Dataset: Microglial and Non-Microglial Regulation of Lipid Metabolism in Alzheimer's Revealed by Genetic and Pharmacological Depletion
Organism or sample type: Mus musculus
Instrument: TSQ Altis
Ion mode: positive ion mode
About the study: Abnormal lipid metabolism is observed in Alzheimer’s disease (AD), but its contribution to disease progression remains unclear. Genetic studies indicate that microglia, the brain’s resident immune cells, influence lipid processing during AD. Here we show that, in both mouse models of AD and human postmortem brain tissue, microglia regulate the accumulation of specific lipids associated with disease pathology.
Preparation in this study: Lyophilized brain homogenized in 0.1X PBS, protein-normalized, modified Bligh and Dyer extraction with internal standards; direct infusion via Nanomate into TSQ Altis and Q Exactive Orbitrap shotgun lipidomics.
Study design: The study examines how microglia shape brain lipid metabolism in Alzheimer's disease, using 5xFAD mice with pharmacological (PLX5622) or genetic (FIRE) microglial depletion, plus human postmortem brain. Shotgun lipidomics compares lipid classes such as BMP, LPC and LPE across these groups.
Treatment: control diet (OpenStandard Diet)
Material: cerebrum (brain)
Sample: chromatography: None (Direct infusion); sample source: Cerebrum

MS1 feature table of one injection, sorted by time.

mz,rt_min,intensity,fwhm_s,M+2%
928.6,6.23,2.8e5,27,-
677.8,6.23,2.7e5,13,-
977.8,6.23,2.4e5,9,-
634.6,6.23,1.9e5,14,-
944.1,6.24,2.8e5,14,-
883.1,6.24,2.5e5,12,-
959.0,6.24,2.2e5,14,-
601.8,6.25,2.8e5,8,-
982.7,6.25,2.7e5,12,-
990.6,6.25,2.6e5,22,-
892.8,6.25,2.5e5,14,-
672.2,6.25,2.4e5,24,-
950.9,6.25,2.2e5,7,-
941.3,6.25,1.9e5,14,-
612.5,6.27,2.4e5,33,-
626.7,6.27,2.3e5,12,-
657.8,6.27,2.2e5,23,-
966.5,6.28,2.9e5,20,-
918.0,6.28,2.8e5,27,-
617.7,6.28,2.2e5,10,-
620.0,6.29,2.2e5,10,-
649.9,6.29,2.0e5,16,-
647.3,6.31,2.9e5,9,-
648.5,6.31,2.7e5,57,-
715.1,6.31,2.3e5,12,-
656.5,6.31,2.2e5,61,-
664.8,6.31,2.2e5,43,-
986.2,6.32,2.9e5,8,-
952.9,6.32,2.7e5,10,-
626.2,6.32,2.2e5,21,-
635.0,6.32,2.1e5,14,-
665.9,6.32,2.0e5,18,-
608.3,6.32,1.8e5,71,-
997.7,6.33,2.8e5,46,-
964.5,6.33,2.7e5,30,-
928.9,6.33,2.7e5,36,-
967.6,6.33,2.6e5,66,-
981.8,6.33,2.6e5,20,-
952.7,6.33,2.6e5,14,-
617.0,6.33,2.5e5,6,-
939.9,6.33,2.2e5,10,-
614.3,6.33,2.1e5,180,-
978.2,6.33,2.1e5,8,-
974.0,6.35,2.8e5,4,-
662.1,6.35,2.5e5,17,-
677.9,6.35,2.0e5,12,-
968.9,6.36,2.8e5,14,-
954.2,6.36,2.7e5,42,-
636.3,6.36,2.6e5,14,-
957.0,6.36,2.3e5,4,-
614.9,6.36,2.0e5,9,-
651.9,6.36,2.0e5,9,-
650.8,6.36,1.6e5,5,-
930.8,6.37,2.8e5,14,-
995.0,6.37,2.5e5,22,-
962.2,6.37,2.5e5,11,-
925.3,6.37,2.4e5,18,-
949.4,6.37,2.1e5,6,-
928.1,6.39,2.7e5,8,-
690.6,6.39,2.7e5,24,-
642.1,6.39,2.0e5,9,-
643.9,6.39,1.9e5,50,-
937.5,6.40,2.9e5,37,-
706.5,6.40,2.8e5,44,-
951.6,6.40,2.8e5,25,-
726.8,6.40,2.6e5,8,-
983.2,6.40,2.6e5,18,-
989.0,6.40,2.4e5,28,-
663.0,6.40,2.3e5,6,-
628.3,6.40,2.1e5,34,-
917.6,6.41,2.8e5,30,-
703.2,6.41,2.8e5,18,-
866.2,6.41,2.7e5,6,-
990.4,6.41,2.6e5,38,-
649.2,6.41,2.6e5,18,-
943.2,6.41,2.5e5,12,-
627.8,6.41,2.2e5,19,-
913.1,6.41,2.2e5,7,-
958.2,6.41,1.9e5,6,-
605.2,6.43,2.7e5,15,-
702.0,6.43,2.4e5,9,-
626.6,6.43,1.9e5,10,-
637.9,6.43,1.7e5,9,-
670.9,6.43,1.6e5,12,-
662.5,6.44,2.8e5,24,-
615.6,6.44,2.7e5,18,-
601.7,6.44,2.7e5,8,-
714.2,6.44,2.6e5,17,-
972.9,6.44,2.5e5,14,-
640.0,6.44,2.3e5,18,-
666.8,6.44,2.2e5,17,-
944.3,6.45,2.8e5,12,-
618.4,6.45,2.6e5,34,-
893.9,6.45,2.3e5,18,-
691.7,6.45,1.9e5,3,-
982.4,6.47,2.9e5,26,-
931.9,6.47,2.7e5,15,-
965.0,6.47,2.5e5,13,-
984.3,6.47,2.4e5,7,-
958.6,6.48,2.9e5,81,-
992.6,6.48,2.7e5,157,-
616.1,6.48,2.3e5,6,-
651.9,6.49,2.8e5,4,-
987.1,6.49,2.7e5,4,-
612.8,6.49,2.2e5,10,-
618.0,6.49,1.8e5,16,-
607.9,6.49,1.4e5,11,-
650.9,6.51,2.7e5,3,-
663.9,6.51,1.7e5,5,-
924.1,6.52,2.9e5,21,-
904.0,6.52,2.8e5,16,-
971.6,6.52,2.8e5,11,-
942.9,6.52,2.5e5,6,-
896.9,6.52,2.3e5,5,-
642.5,6.52,2.1e5,26,-
606.7,6.52,1.8e5,7,-
926.3,6.53,2.8e5,22,-
987.6,6.53,2.7e5,9,-
984.7,6.53,2.7e5,13,-
972.0,6.53,2.4e5,9,-
948.9,6.55,2.8e5,30,-
968.7,6.55,2.8e5,19,-
956.6,6.55,2.7e5,47,-
652.6,6.55,2.4e5,13,-
919.3,6.55,2.1e5,19,-
641.7,6.55,1.9e5,6,-
608.8,6.55,1.8e5,7,-
716.2,6.56,2.6e5,14,-
686.8,6.56,2.2e5,7,-
887.1,6.56,2.1e5,6,-
947.1,6.57,2.8e5,9,-
951.2,6.57,2.7e5,6,-
977.4,6.57,2.5e5,26,-
630.9,6.57,1.6e5,7,-
927.2,6.59,2.9e5,12,-
917.0,6.59,2.7e5,10,-
661.7,6.59,2.3e5,5,-
638.4,6.59,2.2e5,56,-
986.3,6.59,2.2e5,10,-
665.3,6.59,1.9e5,18,-
989.8,6.60,2.8e5,21,-
603.1,6.61,2.3e5,8,-
666.4,6.61,2.2e5,23,-
985.0,6.61,2.1e5,5,-
656.9,6.61,2.0e5,22,-
616.6,6.61,2.0e5,4,-
966.6,6.63,2.7e5,157,-
621.1,6.63,2.5e5,7,-
706.0,6.63,2.4e5,28,-
672.2,6.63,2.0e5,25,-
936.2,6.64,2.8e5,5,-
965.5,6.64,2.8e5,56,-
991.0,6.64,2.6e5,9,-
689.9,6.64,2.4e5,20,-
642.9,6.64,2.3e5,10,-
951.0,6.64,1.7e5,3,-
677.1,6.65,2.8e5,16,-
959.0,6.65,2.3e5,10,-
956.1,6.65,2.0e5,8,-
720.8,6.67,2.9e5,18,-
976.3,6.67,2.8e5,42,-
621.6,6.67,2.5e5,8,-
879.2,6.67,2.4e5,7,-
980.2,6.67,2.4e5,7,-
649.5,6.67,2.4e5,32,-
998.4,6.68,2.9e5,30,-
943.9,6.68,2.9e5,18,-
658.0,6.68,2.2e5,8,-
952.1,6.68,2.0e5,14,-
665.7,6.68,1.8e5,21,-
917.5,6.69,2.8e5,11,-
930.2,6.69,2.6e5,10,-
989.2,6.69,2.6e5,10,-
981.8,6.69,2.4e5,18,-
607.3,6.69,2.4e5,187,-
642.1,6.69,2.1e5,16,-
610.3,6.69,2.0e5,37,-
966.9,6.69,1.9e5,4,-
951.4,6.69,1.9e5,6,-
934.5,6.71,2.9e5,8,-
976.0,6.71,2.7e5,10,-
964.8,6.71,2.5e5,9,-
978.2,6.71,2.4e5,17,-
721.7,6.71,1.9e5,4,-
644.0,6.71,1.6e5,6,-
713.8,6.72,2.9e5,16,-
959.6,6.72,2.7e5,34,-
986.4,6.72,2.7e5,159,-
662.9,6.72,2.5e5,14,-
702.3,6.72,2.3e5,17,-
620.0,6.72,2.1e5,10,-
920.1,6.73,2.8e5,29,-
961.8,6.73,2.8e5,71,-
616.2,6.75,2.4e5,147,-
871.1,6.75,2.3e5,3,-
626.0,6.75,2.0e5,37,-
911.3,6.76,2.7e5,25,-
990.8,6.76,2.6e5,5,-
647.9,6.76,2.6e5,6,-
640.5,6.76,2.4e5,15,-
973.7,6.77,2.9e5,14,-
931.5,6.77,2.8e5,16,-
975.5,6.77,2.8e5,236,-
955.1,6.77,2.7e5,6,-
934.8,6.77,2.6e5,6,-
987.0,6.77,2.5e5,10,-
686.4,6.77,2.5e5,155,-
888.0,6.77,2.3e5,11,-
926.3,6.77,2.2e5,8,-
627.7,6.77,1.9e5,7,-
973.2,6.79,2.9e5,19,-
906.8,6.79,2.8e5,14,-
965.0,6.79,2.6e5,10,-
977.7,6.79,2.5e5,158,-
656.2,6.79,2.0e5,22,-
947.1,6.80,2.9e5,14,-
689.6,6.80,2.8e5,12,-
930.7,6.81,2.9e5,145,-
932.3,6.81,2.9e5,12,-
678.6,6.81,2.5e5,7,-
995.9,6.81,2.5e5,185,-
922.2,6.81,2.4e5,17,-
960.9,6.81,2.2e5,5,-
633.9,6.81,1.7e5,5,-
622.4,6.83,2.8e5,189,-
916.2,6.83,2.8e5,14,-
611.3,6.83,2.8e5,168,-
934.1,6.83,2.4e5,137,-
887.0,6.83,2.3e5,9,-
963.3,6.83,2.2e5,13,-
606.0,6.83,2.1e5,10,-
640.1,6.83,2.0e5,7,-
950.1,6.84,2.5e5,6,-
632.0,6.84,2.3e5,3,-
614.0,6.84,1.9e5,6,-
616.5,6.85,2.9e5,10,-
993.4,6.85,2.4e5,10,-
643.3,6.85,2.4e5,160,-
634.4,6.85,2.2e5,14,-
901.9,6.88,2.9e5,11,-
949.7,6.88,2.8e5,207,-
984.2,6.88,2.8e5,22,-
982.7,6.88,2.8e5,18,-
989.6,6.88,2.6e5,7,-
872.2,6.88,2.5e5,9,-
928.2,6.89,2.8e5,136,-
613.5,6.89,2.4e5,18,-
612.6,6.89,1.9e5,8,-
642.4,6.89,1.9e5,8,-
619.0,6.91,2.9e5,145,-
965.9,6.91,2.8e5,18,-
982.3,6.91,2.7e5,130,-
665.3,6.91,2.3e5,140,-
638.6,6.91,2.0e5,17,-
957.8,6.92,2.9e5,6,-
950.6,6.92,2.8e5,32,-
907.6,6.92,2.7e5,7,-
888.1,6.92,2.5e5,4,-
937.8,6.92,2.5e5,146,-
998.0,6.92,2.4e5,10,-
962.1,6.92,2.4e5,4,-
985.4,6.92,2.3e5,9,-
618.4,6.92,2.2e5,12,-
996.6,6.93,2.9e5,161,-
891.8,6.93,2.8e5,9,-
663.0,6.93,2.5e5,129,-
964.6,6.93,2.5e5,164,-
636.0,6.93,2.2e5,13,-
608.0,6.93,1.5e5,3,-
639.3,6.95,2.9e5,151,-
637.0,6.95,2.9e5,155,-
890.1,6.95,2.8e5,7,-
987.9,6.95,2.4e5,133,-
664.0,6.95,2.1e5,145,-
628.8,6.95,1.8e5,17,-
920.8,6.96,2.8e5,6,-
646.5,6.96,2.7e5,49,-
671.5,6.96,2.5e5,143,-
953.7,6.97,2.9e5,153,-
662.5,6.97,2.9e5,14,-
931.1,6.97,2.7e5,6,-
941.9,6.97,2.7e5,3,-
728.9,6.97,2.6e5,127,-
610.3,6.97,1.8e5,130,-
703.1,6.99,2.7e5,137,-
998.7,6.99,2.5e5,140,-
949.1,6.99,2.5e5,129,-
614.8,6.99,2.4e5,140,-
986.7,7.00,2.7e5,143,-
957.4,7.00,2.7e5,153,-
979.2,7.00,2.4e5,139,-
618.0,7.00,2.4e5,134,-
965.4,7.00,2.3e5,131,-
962.6,9.02,2.8e5,159,-
976.5,9.02,2.6e5,141,-
609.3,9.02,2.6e5,157,-
659.1,9.02,2.5e5,157,-
954.0,9.02,2.4e5,133,-
647.0,9.02,2.3e5,133,-
627.3,9.04,2.9e5,161,-
634.8,9.04,2.4e5,131,-
935.2,9.04,2.4e5,140,-
628.4,9.04,2.4e5,175,-
557.3,9.04,2.3e5,20,-
650.7,9.04,2.2e5,130,-
388.2,9.04,1.8e5,8,-
883.3,9.07,2.8e5,12,-
995.2,9.07,2.7e5,143,-
550.9,9.07,2.4e5,14,-
990.0,9.07,2.3e5,140,-
658.4,9.07,2.0e5,127,-
964.3,9.09,2.8e5,134,-
963.3,9.09,2.6e5,14,-
511.1,9.09,2.2e5,13,-
664.5,9.09,2.2e5,138,-
617.0,9.11,2.8e5,140,-
499.2,9.11,2.5e5,59,-
642.7,9.11,2.4e5,140,-
490.3,9.11,1.9e5,12,-
901.0,9.11,1.8e5,133,-
495.2,9.13,2.3e5,8,-
907.5,9.15,2.8e5,25,-
974.4,9.15,2.6e5,143,-
598.4,9.15,2.5e5,9,-
961.6,9.17,2.7e5,138,-
657.4,9.17,2.5e5,142,-
544.3,9.17,2.4e5,21,-
399.2,9.20,2.7e5,60,-
993.1,9.20,2.4e5,8,-
968.2,9.22,2.8e5,143,-
371.1,9.22,2.6e5,60,-
513.2,9.22,2.4e5,16,-
392.2,9.22,2.3e5,56,-
480.2,9.22,2.1e5,9,-
472.3,9.22,2.1e5,7,-
482.3,9.22,2.0e5,16,-
866.9,9.24,2.9e5,9,-
486.3,9.24,2.8e5,60,-
611.2,9.24,2.2e5,146,-
620.4,9.24,2.2e5,13,-
576.3,9.24,2.0e5,9,-
936.6,9.26,2.9e5,153,-
539.2,9.26,2.8e5,35,-
449.2,9.26,2.8e5,60,-
577.3,9.26,2.6e5,42,-
420.2,9.26,2.4e5,60,-
626.5,9.26,2.3e5,12,-
522.2,9.26,1.9e5,17,-
931.6,9.28,2.7e5,17,-
893.2,9.28,2.6e5,10,-
561.3,9.28,2.3e5,29,-
380.2,9.28,1.8e5,12,-
634.8,9.31,2.5e5,13,-
534.3,9.31,2.2e5,17,-
424.2,9.31,1.8e5,20,-
994.6,9.33,2.8e5,25,-
955.5,9.33,2.7e5,12,-
618.5,9.33,2.3e5,18,-
678.1,9.35,2.9e5,180,-
919.2,9.35,2.8e5,14,-
960.6,9.35,2.8e5,14,-
415.2,9.35,2.8e5,59,-
967.6,9.35,2.6e5,17,-
662.6,9.35,2.5e5,17,-
585.4,9.35,2.5e5,31,-
660.6,9.35,2.3e5,12,-
686.4,9.35,2.2e5,16,-
398.2,9.35,2.1e5,43,-
400.2,9.35,1.8e5,10,-
979.9,9.37,2.5e5,10,-
558.6,9.37,2.3e5,17,-
523.2,9.37,1.9e5,23,-
511.2,9.41,2.9e5,188,-
619.1,9.41,2.9e5,17,-
613.0,9.41,2.6e5,9,-
867.4,9.41,2.6e5,9,-
995.4,9.41,2.4e5,14,-
520.3,9.41,2.3e5,27,-
634.4,9.44,2.7e5,199,-
983.0,9.44,2.5e5,164,-
997.8,9.44,2.4e5,10,-
611.2,9.44,2.4e5,14,-
635.2,9.44,1.9e5,9,-
945.5,9.46,2.9e5,16,-
644.5,9.46,2.4e5,10,-
586.3,9.46,2.2e5,13,-
663.2,9.48,2.8e5,12,-
454.2,9.48,2.4e5,52,-
497.2,9.48,2.4e5,38,-
990.8,9.50,2.7e5,163,-
658.3,9.50,2.4e5,12,-
661.8,9.50,2.4e5,9,-
990.0,9.50,2.4e5,14,-
559.3,9.52,2.9e5,222,-
874.9,9.52,2.7e5,9,-
972.8,9.52,2.7e5,14,-
472.2,9.52,2.3e5,35,-
514.2,9.52,2.1e5,31,-
639.1,9.54,2.8e5,22,-
975.4,9.54,2.7e5,27,-
